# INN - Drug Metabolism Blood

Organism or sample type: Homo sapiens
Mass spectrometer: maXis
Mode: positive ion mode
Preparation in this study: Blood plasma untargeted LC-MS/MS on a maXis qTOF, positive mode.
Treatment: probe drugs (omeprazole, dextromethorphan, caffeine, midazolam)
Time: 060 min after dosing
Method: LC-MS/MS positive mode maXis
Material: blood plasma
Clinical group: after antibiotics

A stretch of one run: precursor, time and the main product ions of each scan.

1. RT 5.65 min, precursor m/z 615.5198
mass=155.1063, height=0.22
mass=281.2470, height=0.25
mass=295.2283, height=0.41
mass=299.2594, height=1.00
mass=300.2607, height=0.38
mass=335.2149, height=0.34
mass=337.2286, height=0.40
mass=339.2568, height=0.38
mass=560.4702, height=0.19
mass=613.4339, height=0.44

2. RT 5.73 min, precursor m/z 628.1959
mass=223.0636, height=0.62
mass=266.9983, height=0.21
mass=297.0842, height=0.23
mass=355.0672, height=0.84
mass=356.0682, height=0.34
mass=357.0732, height=0.35
mass=371.1029, height=1.00
mass=372.0964, height=0.48
mass=373.0994, height=0.24
mass=625.3972, height=0.25

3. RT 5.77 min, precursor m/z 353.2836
mass=94.0764, height=0.07
mass=147.0859, height=0.08
mass=166.0583, height=0.07
mass=281.1902, height=0.07
mass=307.2649, height=0.06
mass=313.2954, height=0.27
mass=324.1213, height=0.07
mass=331.3021, height=0.15
mass=351.1119, height=0.09
mass=353.2815, height=1.00

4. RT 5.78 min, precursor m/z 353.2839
mass=83.0875, height=0.14
mass=97.1034, height=0.12
mass=127.0894, height=0.12
mass=129.0644, height=0.14
mass=129.1233, height=0.12
mass=313.2910, height=0.15
mass=331.3075, height=0.31
mass=332.3088, height=0.18
mass=351.1349, height=0.18
mass=353.2872, height=1.00

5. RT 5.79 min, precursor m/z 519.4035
mass=237.1500, height=0.03
mass=239.1611, height=1.00
mass=240.1645, height=0.16
mass=303.2267, height=0.17
mass=304.2291, height=0.03
mass=517.3802, height=0.07
mass=519.4021, height=0.83

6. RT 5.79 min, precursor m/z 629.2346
mass=203.0356, height=0.06
mass=308.2041, height=0.05
mass=331.0999, height=1.00
mass=332.1068, height=0.27
mass=337.1702, height=0.07
mass=343.1041, height=0.27
mass=565.1053, height=0.05
mass=627.3209, height=0.06
mass=627.4568, height=0.07
mass=629.2386, height=0.33

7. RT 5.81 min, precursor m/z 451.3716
mass=167.1439, height=0.05
mass=375.7523, height=0.09
mass=389.3506, height=0.09
mass=409.3147, height=0.06
mass=413.2957, height=0.05
mass=418.3705, height=0.05
mass=421.4086, height=0.07
mass=449.2347, height=0.05
mass=449.3549, height=0.05
mass=451.3747, height=1.00

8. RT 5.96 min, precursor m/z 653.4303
mass=299.2659, height=0.22
mass=315.1119, height=0.11
mass=371.1653, height=0.15
mass=373.1860, height=0.41
mass=375.1896, height=0.25
mass=389.1838, height=0.20
mass=391.2002, height=1.00
mass=392.2016, height=0.65
mass=393.1956, height=0.72
mass=653.4269, height=0.57

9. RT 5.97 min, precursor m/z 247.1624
mass=79.0542, height=0.06
mass=80.9520, height=0.04
mass=124.0865, height=1.00
mass=125.0875, height=0.08
mass=126.0456, height=0.05
mass=158.9813, height=0.06
mass=165.1144, height=0.17
mass=189.1101, height=0.07
mass=206.1444, height=0.12
mass=230.1386, height=0.07

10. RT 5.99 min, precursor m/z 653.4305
mass=281.2476, height=0.11
mass=371.1678, height=0.12
mass=373.1870, height=0.18
mass=374.1891, height=0.10
mass=389.1791, height=0.11
mass=391.1988, height=1.00
mass=392.1945, height=0.09
mass=393.1920, height=0.18
mass=458.3446, height=0.08
mass=653.4247, height=0.38

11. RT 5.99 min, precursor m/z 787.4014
mass=184.0721, height=0.18
mass=339.2469, height=0.27
mass=361.2314, height=0.06
mass=617.4792, height=0.08
mass=619.4879, height=1.00
mass=620.4908, height=0.40
mass=621.4907, height=0.17
mass=641.4694, height=0.09
mass=647.5153, height=0.06
mass=663.4515, height=0.08

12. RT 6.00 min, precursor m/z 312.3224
mass=137.1318, height=0.22
mass=185.0488, height=0.18
mass=254.1459, height=0.35
mass=269.3066, height=0.21
mass=276.1784, height=0.35
mass=295.2988, height=0.19
mass=297.1213, height=0.27
mass=308.8961, height=0.19
mass=309.2351, height=0.26
mass=312.3255, height=1.00
